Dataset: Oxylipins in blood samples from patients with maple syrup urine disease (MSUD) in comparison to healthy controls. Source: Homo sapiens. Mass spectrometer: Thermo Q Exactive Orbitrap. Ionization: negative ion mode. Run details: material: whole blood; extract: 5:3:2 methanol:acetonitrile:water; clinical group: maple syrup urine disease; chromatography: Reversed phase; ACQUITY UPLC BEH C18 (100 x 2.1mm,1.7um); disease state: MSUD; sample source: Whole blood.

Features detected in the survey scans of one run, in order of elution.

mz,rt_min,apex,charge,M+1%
157.051,0.90,4.4e5,-,-
160.051,0.90,4.3e5,-,-
401.954,0.90,3.7e5,-,-
146.035,0.90,3.1e5,-,-
142.040,0.90,1.5e5,-,-
153.029,0.90,1.4e5,-,-
380.016,0.90,1.2e5,-,-
218.068,0.90,1.2e5,-,-
235.083,0.90,1.0e5,-,-
445.007,0.91,2.8e5,-,-
329.030,0.91,2.6e5,-,-
246.100,0.91,1.2e5,-,-
304.906,0.91,1.0e5,-,-
128.958,0.92,1.9e5,-,-
216.918,0.92,1.7e5,-,-
428.027,0.92,1.6e5,-,-
135.044,0.92,1.5e5,-,-
118.930,0.92,9.6e4,-,-
193.072,0.92,4.1e5,-,-
199.804,0.92,3.8e5,-,-
369.022,0.92,3.5e5,-,-
202.073,0.92,3.1e5,-,-
129.029,0.92,2.6e5,-,-
201.077,0.92,2.5e5,-,-
110.043,0.92,2.3e5,-,-
137.045,0.92,2.3e5,-,-
172.062,0.92,2.1e5,-,-
194.056,0.92,1.9e5,-,-
228.089,0.92,1.7e5,-,-
162.030,0.92,1.6e5,-,-
232.084,0.92,1.6e5,-,-
156.056,0.92,1.4e5,-,-
167.056,0.92,1.4e5,-,-
221.068,0.92,1.4e5,-,-
135.066,0.92,1.3e5,-,-
162.077,0.92,1.3e5,-,-
245.130,0.92,1.0e5,-,-
200.093,0.92,1.0e5,-,-
171.067,0.93,4.5e5,-,-
133.039,0.93,4.4e5,-,-
177.077,0.93,4.3e5,-,-
123.019,0.93,3.9e5,-,-
187.062,0.93,3.6e5,-,-
150.030,0.93,3.3e5,-,-
161.046,0.93,3.1e5,-,-
146.071,0.93,3.1e5,-,-
144.056,0.93,2.8e5,-,-
174.066,0.93,2.7e5,-,-
110.023,0.93,2.6e5,-,-
186.078,0.93,2.4e5,-,-
173.046,0.93,2.3e5,-,-
176.046,0.93,2.2e5,-,-
190.073,0.93,2.0e5,-,-
224.061,0.93,1.7e5,-,-
217.073,0.93,1.5e5,-,-
683.991,0.93,1.4e5,-,-
203.057,0.93,1.4e5,-,-
230.104,0.93,1.4e5,-,-
231.088,0.93,1.4e5,-,-
209.067,0.93,1.3e5,-,-
107.037,0.93,1.2e5,-,-
131.045,0.93,1.2e5,-,-
199.062,0.93,1.1e5,-,-
180.040,0.93,1.1e5,-,-
162.019,0.93,1.1e5,-,-
176.935,0.93,4.1e5,-,-
186.055,0.93,3.4e5,-,-
126.030,0.93,3.1e5,-,-
165.077,0.93,2.3e5,-,-
149.054,0.93,1.5e5,-,-
156.040,0.93,1.3e5,-,-
126.018,0.93,1.1e5,-,-
324.890,0.93,9.7e4,-,-
158.071,0.93,9.5e4,-,-
287.938,0.93,9.0e4,-,-
191.057,0.94,2.9e5,-,-
264.967,0.94,2.5e5,-,-
154.897,0.94,1.6e5,-,-
463.955,0.94,1.6e5,-,-
353.840,0.94,1.4e5,-,-
402.995,0.94,1.4e5,-,-
390.988,0.94,1.3e5,-,-
108.055,0.94,1.3e5,-,-
195.088,0.94,1.2e5,-,-
102.018,0.94,9.0e4,-,-
159.102,0.94,9.0e4,-,-
384.912,0.94,1.5e5,-,-
104.024,0.94,1.2e5,-,-
242.104,0.94,9.3e4,-,-
442.017,0.95,2.3e5,-,-
117.050,0.95,2.2e5,-,-
188.856,0.95,1.0e5,-,-
152.001,0.95,1.6e5,-,-
245.104,0.95,1.5e5,-,-
151.070,0.95,1.4e5,-,-
204.089,0.95,1.3e5,-,-
214.083,0.95,9.4e4,-,-
136.931,0.95,8.6e4,-,-
194.927,0.96,1.5e5,-,-
319.934,0.96,1.2e5,-,-
